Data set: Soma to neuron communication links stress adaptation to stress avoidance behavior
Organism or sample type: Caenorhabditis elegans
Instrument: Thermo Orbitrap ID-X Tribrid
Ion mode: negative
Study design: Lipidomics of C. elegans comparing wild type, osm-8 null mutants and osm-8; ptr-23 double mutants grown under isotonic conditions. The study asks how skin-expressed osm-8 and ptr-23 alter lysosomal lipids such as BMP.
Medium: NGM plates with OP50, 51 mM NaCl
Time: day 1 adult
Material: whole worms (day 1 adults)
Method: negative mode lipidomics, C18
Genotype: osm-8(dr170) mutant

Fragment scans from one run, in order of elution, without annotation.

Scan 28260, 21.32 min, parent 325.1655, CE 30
strong (>30%): 67.799 101.166 209.090 325.169
medium (5-30%): 53.482

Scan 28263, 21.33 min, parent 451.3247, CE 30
strong (>30%): 121.029
medium (5-30%): 52.377 52.622 230.365 420.263

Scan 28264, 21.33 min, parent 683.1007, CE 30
strong (>30%): 84.150 85.678 90.278 190.160 541.356 616.035

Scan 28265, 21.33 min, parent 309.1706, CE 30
strong (>30%): 80.958 98.025 148.060

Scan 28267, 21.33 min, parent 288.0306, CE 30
strong (>30%): 59.014
medium (5-30%): 203.973 227.973
weak (<5%): 228.980

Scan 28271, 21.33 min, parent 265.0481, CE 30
strong (>30%): 121.030
medium (5-30%): 75.724 96.456 121.792 133.868 226.600

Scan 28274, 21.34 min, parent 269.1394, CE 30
strong (>30%): 59.014 64.035 93.049

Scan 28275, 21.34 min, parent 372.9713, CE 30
strong (>30%): 61.988 143.992
medium (5-30%): 59.014 61.985

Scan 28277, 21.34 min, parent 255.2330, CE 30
strong (>30%): 255.233
weak (<5%): 255.162 255.203 255.304

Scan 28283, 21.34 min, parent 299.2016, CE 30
strong (>30%): 59.014 217.005 299.199
medium (5-30%): 119.906

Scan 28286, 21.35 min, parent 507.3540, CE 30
strong (>30%): 59.014 447.339
medium (5-30%): 63.896 84.789 92.405

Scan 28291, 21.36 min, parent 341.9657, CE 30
strong (>30%): 112.985
medium (5-30%): 53.913 61.988 68.996 72.902 232.077 233.137 239.040 248.957

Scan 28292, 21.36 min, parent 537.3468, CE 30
strong (>30%): 59.014 87.834 118.587 148.659 178.776 370.118 477.325

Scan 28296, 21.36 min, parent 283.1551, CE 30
strong (>30%): 283.264
weak (<5%): 283.156 283.347

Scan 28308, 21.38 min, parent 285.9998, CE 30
strong (>30%): 59.014
medium (5-30%): 84.026 201.979 225.979

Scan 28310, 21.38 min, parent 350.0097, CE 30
strong (>30%): 121.029
medium (5-30%): 59.014 153.137 166.162

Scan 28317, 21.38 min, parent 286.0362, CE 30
strong (>30%): 59.014
medium (5-30%): 68.054 153.032 160.982 201.979 225.979 261.945 275.982

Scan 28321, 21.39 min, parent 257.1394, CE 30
strong (>30%): 143.952

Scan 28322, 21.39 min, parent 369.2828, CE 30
strong (>30%): 59.014 369.283
medium (5-30%): 61.988 99.009 141.017

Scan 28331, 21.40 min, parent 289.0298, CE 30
strong (>30%): 59.014
medium (5-30%): 60.017 204.974 228.975
weak (<5%): 61.989 186.964 203.974 229.981

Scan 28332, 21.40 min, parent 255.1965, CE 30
strong (>30%): 255.233
weak (<5%): 255.123 255.202

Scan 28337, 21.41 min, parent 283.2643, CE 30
strong (>30%): 283.264
weak (<5%): 283.183 283.329 283.347

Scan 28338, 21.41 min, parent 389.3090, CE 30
strong (>30%): 59.014

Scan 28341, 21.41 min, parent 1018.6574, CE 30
strong (>30%): 317.866 632.659 973.431

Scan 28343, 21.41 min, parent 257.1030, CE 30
strong (>30%): 87.047 257.103

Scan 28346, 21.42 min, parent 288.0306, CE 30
strong (>30%): 59.014
medium (5-30%): 203.973 227.973
weak (<5%): 228.981

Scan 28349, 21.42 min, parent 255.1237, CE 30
strong (>30%): 255.233
weak (<5%): 255.203

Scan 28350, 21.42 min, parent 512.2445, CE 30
strong (>30%): 58.758 59.014 161.040 182.704 225.398 283.266

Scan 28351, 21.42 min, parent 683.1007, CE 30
strong (>30%): 86.096 110.223 120.182 122.785 157.257 422.056 485.089

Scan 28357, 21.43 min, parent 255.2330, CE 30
strong (>30%): 255.233
weak (<5%): 255.162 255.203 255.287 255.304

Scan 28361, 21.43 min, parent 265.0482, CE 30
strong (>30%): 60.406 69.511 73.395 121.030
medium (5-30%): 54.042 61.527 154.550 230.139

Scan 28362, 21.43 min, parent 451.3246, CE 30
strong (>30%): 121.030
medium (5-30%): 105.225 135.688 159.699 272.640 324.232

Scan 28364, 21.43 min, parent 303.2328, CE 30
strong (>30%): 59.014 96.984 164.888 226.777 275.971 299.144

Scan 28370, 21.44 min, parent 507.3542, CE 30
strong (>30%): 59.014 261.961 486.393
medium (5-30%): 70.907 184.109 195.010 382.400

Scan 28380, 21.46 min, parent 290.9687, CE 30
strong (>30%): 61.988
medium (5-30%): 59.014 62.793 72.311 111.228 115.609 180.444

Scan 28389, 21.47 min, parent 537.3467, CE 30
strong (>30%): 59.014 65.754 70.552 164.346 220.354 293.576 477.324

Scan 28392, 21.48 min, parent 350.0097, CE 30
strong (>30%): 121.029
medium (5-30%): 59.014 74.077 105.895

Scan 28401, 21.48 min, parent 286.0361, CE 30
strong (>30%): 59.014
medium (5-30%): 201.979 225.979 280.046

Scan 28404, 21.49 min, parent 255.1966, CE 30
strong (>30%): 255.233
weak (<5%): 255.162 255.203 255.288 255.303

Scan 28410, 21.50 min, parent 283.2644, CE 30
strong (>30%): 283.264
weak (<5%): 283.347

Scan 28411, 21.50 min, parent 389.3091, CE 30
strong (>30%): 59.014

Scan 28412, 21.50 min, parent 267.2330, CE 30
strong (>30%): 267.233
medium (5-30%): 140.833 183.472 223.314

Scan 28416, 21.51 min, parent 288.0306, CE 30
strong (>30%): 59.014
medium (5-30%): 203.973 227.973
weak (<5%): 228.981

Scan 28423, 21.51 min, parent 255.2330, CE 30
strong (>30%): 255.233
weak (<5%): 255.162 255.204 255.287 255.304

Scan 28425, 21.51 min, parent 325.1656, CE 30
strong (>30%): 325.169
medium (5-30%): 54.029 61.891 129.920 305.168

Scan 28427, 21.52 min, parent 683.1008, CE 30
strong (>30%): 147.134 524.740 546.424 571.651

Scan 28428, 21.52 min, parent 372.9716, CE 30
strong (>30%): 59.014 61.988 143.992
medium (5-30%): 105.133 293.177 316.301

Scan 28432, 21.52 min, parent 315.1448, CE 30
strong (>30%): 59.014 61.988 79.935 111.093 255.200 311.783

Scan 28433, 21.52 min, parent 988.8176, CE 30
strong (>30%): 127.222 181.663 219.943 284.897

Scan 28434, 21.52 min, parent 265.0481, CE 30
strong (>30%): 121.029
medium (5-30%): 56.014 161.124

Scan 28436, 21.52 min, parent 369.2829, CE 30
strong (>30%): 59.014 99.009 369.286
medium (5-30%): 54.972 64.904 66.027 141.018 141.914

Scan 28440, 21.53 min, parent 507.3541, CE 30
strong (>30%): 59.014 66.225
medium (5-30%): 56.851 75.279 196.646 207.319

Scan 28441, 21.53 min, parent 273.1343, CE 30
strong (>30%): 59.014 129.839 219.839 273.136

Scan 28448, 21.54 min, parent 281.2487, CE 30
strong (>30%): 281.249
weak (<5%): 281.169 281.184 281.330

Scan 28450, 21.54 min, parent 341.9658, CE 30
strong (>30%): 112.985
medium (5-30%): 61.988 68.996 70.736 112.174

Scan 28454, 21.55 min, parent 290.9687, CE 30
strong (>30%): 61.988
medium (5-30%): 59.014
weak (<5%): 184.955

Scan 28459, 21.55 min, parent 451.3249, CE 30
strong (>30%): 121.030
medium (5-30%): 52.364 94.174 108.064 406.201

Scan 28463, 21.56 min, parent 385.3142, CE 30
strong (>30%): 143.536 161.758 369.284 385.318

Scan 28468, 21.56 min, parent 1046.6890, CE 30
strong (>30%): 135.098 170.698 252.735 699.323

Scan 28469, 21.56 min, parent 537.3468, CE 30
strong (>30%): 59.014 477.325
medium (5-30%): 103.165

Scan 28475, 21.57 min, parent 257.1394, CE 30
strong (>30%): 59.014 132.142 203.974 257.141

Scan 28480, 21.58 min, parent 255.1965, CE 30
strong (>30%): 255.233
weak (<5%): 255.163 255.204

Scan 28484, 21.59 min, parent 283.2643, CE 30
strong (>30%): 283.264
weak (<5%): 283.183 283.329 283.347
